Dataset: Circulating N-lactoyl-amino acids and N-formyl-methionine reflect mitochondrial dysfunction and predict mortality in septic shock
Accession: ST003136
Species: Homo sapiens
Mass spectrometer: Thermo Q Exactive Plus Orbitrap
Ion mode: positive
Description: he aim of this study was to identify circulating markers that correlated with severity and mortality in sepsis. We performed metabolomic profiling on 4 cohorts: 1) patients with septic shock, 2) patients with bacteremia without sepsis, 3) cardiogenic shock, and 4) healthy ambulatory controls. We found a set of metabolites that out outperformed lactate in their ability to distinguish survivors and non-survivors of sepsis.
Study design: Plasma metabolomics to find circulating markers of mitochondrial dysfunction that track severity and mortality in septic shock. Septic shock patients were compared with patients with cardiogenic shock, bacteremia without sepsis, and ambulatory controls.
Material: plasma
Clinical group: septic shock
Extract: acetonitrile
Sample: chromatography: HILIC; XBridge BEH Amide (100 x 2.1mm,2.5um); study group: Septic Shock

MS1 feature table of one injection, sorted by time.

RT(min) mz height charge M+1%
3.58 126.022 2.9e5 - -
3.58 150.058 2.8e5 - -
3.58 231.113 2.5e5 - -
3.58 99.044 2.2e5 - -
3.58 124.076 1.9e5 - -
3.58 167.092 1.8e5 - -
3.58 396.169 1.7e5 - -
3.58 174.058 1.5e5 - -
3.60 705.840 1.2e6 1 18
3.60 719.058 1.1e6 - -
3.60 448.051 1.0e6 - -
3.60 393.050 8.9e5 - -
3.60 133.043 8.2e5 - -
3.60 192.069 8.0e5 - -
3.60 497.059 7.4e5 - -
3.60 714.065 7.0e5 - -
3.60 144.066 6.5e5 - -
3.60 552.059 5.5e5 1 56
3.60 158.081 5.4e5 - -
3.60 244.093 4.9e5 - -
3.60 721.054 4.3e5 - -
3.60 716.061 4.2e5 - -
3.60 147.065 3.9e5 - -
3.60 303.171 3.8e5 - -
3.60 185.067 3.6e5 - -
3.60 498.270 3.5e5 - -
3.60 83.049 3.4e5 - -
3.60 166.123 3.0e5 - -
3.60 550.063 2.7e5 - -
3.60 206.045 2.6e5 - -
3.60 167.056 2.5e5 - -
3.60 607.059 2.5e5 - -
3.60 129.055 2.3e5 - -
3.60 230.048 2.3e5 - -
3.60 258.170 2.2e5 - -
3.60 211.118 2.2e5 - -
3.60 344.042 2.1e5 - -
3.60 151.075 2.0e5 - -
3.60 79.450 2.0e5 - -
3.60 79.228 2.0e5 - -
3.60 230.102 1.5e5 - -
3.60 95.086 1.4e5 - -
3.60 138.055 1.3e5 - -
3.60 609.056 1.3e5 - -
3.60 313.176 1.3e5 - -
3.60 505.048 1.3e5 - -
3.62 346.086 1.2e6 - -
3.62 227.175 1.1e6 - -
3.62 454.186 1.0e6 - -
3.62 228.123 8.2e5 - -
3.62 501.053 7.7e5 - -
3.62 160.043 7.4e5 - -
3.62 157.072 7.2e5 - -
3.62 149.023 7.1e5 - -
3.62 197.128 5.2e5 - -
3.62 227.139 4.1e5 - -
3.62 251.114 3.7e5 - -
3.62 503.051 3.4e5 - -
3.62 303.101 3.3e5 - -
3.62 269.114 2.9e5 - -
3.62 128.045 2.6e5 - -
3.62 374.254 2.3e5 - -
3.62 99.055 2.2e5 - -
3.62 873.075 2.0e5 - -
3.62 246.147 1.7e5 - -
3.62 344.134 1.6e5 - -
3.62 662.060 1.3e5 - -
3.62 445.054 1.2e5 - -
3.64 369.129 2.1e6 1 16
3.64 244.131 1.6e6 - -
3.64 114.091 1.3e6 - -
3.64 169.594 1.2e6 - -
3.64 179.040 9.5e5 - -
3.64 284.095 7.9e5 - -
3.64 301.188 5.8e5 - -
3.64 130.065 5.8e5 - -
3.64 97.065 5.7e5 - -
3.64 442.059 5.2e5 - -
3.64 354.176 5.0e5 - -
3.64 143.107 4.4e5 - -
3.64 495.062 3.3e5 - -
3.66 446.053 1.7e6 - -
3.66 444.056 1.4e6 - -
3.66 177.043 1.0e6 - -
3.66 342.044 1.0e6 - -
3.66 391.053 9.3e5 - -
3.66 522.154 8.4e5 - -
3.66 707.076 7.4e5 - -
3.66 712.067 6.4e5 - -
3.66 283.050 6.0e5 - -
3.66 124.039 5.7e5 - -
3.66 267.492 5.6e5 - -
3.66 118.123 5.3e5 - -
3.66 389.056 5.1e5 - -
3.66 262.775 5.1e5 - -
3.66 395.047 4.6e5 - -
3.66 554.057 4.5e5 - -
3.66 267.486 4.0e5 - -
3.66 332.149 3.8e5 - -
3.66 188.071 3.1e5 - -
